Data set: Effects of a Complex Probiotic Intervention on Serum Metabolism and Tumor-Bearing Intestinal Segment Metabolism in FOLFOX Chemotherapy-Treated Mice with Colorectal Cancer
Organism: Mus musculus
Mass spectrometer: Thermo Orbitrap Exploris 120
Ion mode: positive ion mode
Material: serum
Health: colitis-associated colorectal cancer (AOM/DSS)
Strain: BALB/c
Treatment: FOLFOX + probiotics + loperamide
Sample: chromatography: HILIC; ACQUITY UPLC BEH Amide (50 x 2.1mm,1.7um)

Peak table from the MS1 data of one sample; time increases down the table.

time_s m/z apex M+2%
155 114.055 1.7e5 -
155 176.071 1.5e5 -
155 229.038 1.2e5 -
155 302.064 1.2e5 -
155 359.125 1.2e5 -
155 167.083 1.1e5 -
155 213.064 9.7e4 -
155 85.027 9.5e4 -
155 226.024 9.2e4 -
155 288.071 8.8e4 -
155 270.059 6.9e4 -
155 171.113 6.5e4 -
155 555.293 5.8e5 -
155 148.114 4.1e5 -
155 369.112 4.0e5 -
155 264.054 3.7e5 -
155 210.050 3.1e5 -
155 245.060 2.0e5 -
155 286.036 1.4e5 -
155 282.027 1.4e5 -
155 147.117 9.6e4 -
156 261.217 2.2e5 -
156 384.097 6.3e4 -
156 282.222 5.2e4 -
157 243.183 2.2e6 -
157 270.202 2.1e6 -
157 245.180 7.5e5 -
157 335.128 2.8e5 -
157 249.061 1.6e5 -
157 174.160 6.8e4 -
157 198.974 6.4e5 -
157 207.207 5.2e5 -
157 170.060 2.7e5 -
157 146.060 2.6e5 -
157 342.170 2.3e5 -
157 374.959 2.1e5 -
157 248.043 1.8e5 -
157 345.188 1.8e5 -
157 214.948 1.8e5 -
157 235.202 1.8e5 -
157 358.036 1.0e5 -
157 100.076 9.9e4 -
157 248.080 9.7e4 -
157 515.191 8.3e4 -
157 611.185 8.1e4 -
157 319.154 8.1e4 -
157 148.133 6.2e4 -
157 624.235 5.5e4 -
157 688.519 5.5e4 -
157 303.065 5.2e4 -
157 484.227 5.2e4 -
158 89.115 3.0e6 -
158 155.010 5.8e5 -
158 132.095 2.3e5 -
158 546.283 9.3e4 -
158 232.103 8.3e4 -
158 481.207 8.1e4 -
158 538.099 7.8e4 -
158 702.536 7.0e4 -
158 615.487 5.6e4 -
159 105.104 8.8e5 -
159 132.107 2.9e5 -
159 167.048 2.1e5 -
159 1056.298 9.2e4 -
159 233.089 6.6e4 -
159 220.118 2.3e6 -
159 140.002 1.9e6 -
159 144.102 1.4e6 -
159 230.242 1.3e6 -
159 244.221 1.2e6 -
159 216.054 9.7e5 -
159 247.201 8.7e5 -
159 104.113 7.8e5 -
159 261.181 6.6e5 -
159 222.183 4.2e5 -
159 202.107 2.9e5 -
159 104.134 2.6e5 -
159 242.100 2.5e5 -
159 200.077 2.4e5 -
159 459.250 1.3e5 -
159 166.051 9.8e4 -
159 255.119 7.4e4 -
159 176.092 7.0e4 -
160 266.203 9.2e5 -
160 104.100 3.9e5 -
160 209.092 3.9e5 -
160 619.287 2.5e5 -
160 283.162 2.4e5 -
160 338.150 2.2e5 -
160 202.155 1.9e5 -
160 282.177 1.5e5 -
160 149.125 1.2e5 -
160 192.065 1.0e5 -
160 165.099 8.9e4 -
160 126.136 5.2e4 -
161 334.168 1.1e5 -
161 234.127 1.0e5 -
161 104.089 1.0e5 -
161 191.150 8.6e4 -
161 476.277 6.7e4 -
